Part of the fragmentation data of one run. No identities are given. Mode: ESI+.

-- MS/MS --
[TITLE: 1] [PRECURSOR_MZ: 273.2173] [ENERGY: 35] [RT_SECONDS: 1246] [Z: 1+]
m/z, relative abundance
130.122, 16
132.171, 11
138.160, 13
186.180, 12
196.156, 48
199.222, 9
217.235, 9
228.291, 19
230.096, 14
230.921, 47
232.014, 51
233.122, 24
237.055, 13
249.978, 11
254.316, 52
255.144, 100
256.176, 17
263.938, 9

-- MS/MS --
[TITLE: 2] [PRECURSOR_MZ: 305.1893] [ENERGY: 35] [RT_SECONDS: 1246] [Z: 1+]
m/z, relative abundance
198.142, 100
218.117, 2
246.089, 85

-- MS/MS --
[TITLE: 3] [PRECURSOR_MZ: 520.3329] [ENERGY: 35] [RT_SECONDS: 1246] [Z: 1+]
m/z, relative abundance
391.229, 10
503.210, 100

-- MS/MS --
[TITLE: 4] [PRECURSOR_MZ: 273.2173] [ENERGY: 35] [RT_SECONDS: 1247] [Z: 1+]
m/z, relative abundance
114.142, 100
115.147, 97
196.240, 10
229.023, 2
233.004, 3
256.202, 4
257.159, 2

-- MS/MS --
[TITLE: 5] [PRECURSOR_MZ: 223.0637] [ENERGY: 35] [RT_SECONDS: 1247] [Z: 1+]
m/z, relative abundance
205.149, 2
207.130, 100
209.136, 11

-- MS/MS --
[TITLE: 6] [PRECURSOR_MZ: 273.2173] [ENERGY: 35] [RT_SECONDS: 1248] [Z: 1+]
m/z, relative abundance
114.096, 100
255.134, 2

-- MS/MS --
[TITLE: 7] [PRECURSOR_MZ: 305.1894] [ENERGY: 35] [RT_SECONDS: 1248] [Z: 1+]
m/z, relative abundance
198.154, 100
218.093, 2
246.071, 77
259.134, 2
264.021, 5
287.089, 3

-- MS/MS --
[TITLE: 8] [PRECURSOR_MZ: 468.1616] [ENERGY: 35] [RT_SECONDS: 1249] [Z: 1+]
m/z, relative abundance
362.299, 6
380.258, 46
382.157, 6
406.294, 8
424.214, 100

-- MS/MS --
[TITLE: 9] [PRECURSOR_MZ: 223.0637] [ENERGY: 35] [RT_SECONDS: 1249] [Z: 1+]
m/z, relative abundance
207.104, 100
208.978, 11

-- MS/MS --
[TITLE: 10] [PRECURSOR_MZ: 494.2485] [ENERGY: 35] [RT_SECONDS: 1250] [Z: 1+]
m/z, relative abundance
184.224, 6
309.164, 7
311.921, 5
421.344, 9
423.338, 7
424.857, 5
446.272, 6
448.211, 18
449.945, 17
452.785, 10
456.204, 14
459.153, 11
474.321, 17
476.127, 100
476.817, 8
480.806, 6
484.194, 11
485.712, 20

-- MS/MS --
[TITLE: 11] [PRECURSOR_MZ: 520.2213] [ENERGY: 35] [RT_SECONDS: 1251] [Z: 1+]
m/z, relative abundance
162.127, 3
164.073, 6
175.174, 2
179.053, 8
181.135, 21
193.148, 4
211.093, 2
286.190, 7
308.201, 7
310.189, 14
389.155, 53
390.354, 27
391.234, 100
392.157, 12
443.217, 6
501.362, 3
502.410, 6
503.220, 16

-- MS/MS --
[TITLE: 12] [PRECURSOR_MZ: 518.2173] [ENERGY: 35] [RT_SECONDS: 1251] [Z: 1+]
m/z, relative abundance
162.131, 5
179.080, 15
286.262, 3
308.133, 16
389.200, 100
443.303, 5
500.251, 4

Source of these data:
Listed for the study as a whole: Physcomitrium patens, blank sample
Mass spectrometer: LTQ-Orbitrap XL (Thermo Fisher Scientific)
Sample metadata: treatment: 18O treatment; organism: Physcomitrium patens; strain: Gransden
Title: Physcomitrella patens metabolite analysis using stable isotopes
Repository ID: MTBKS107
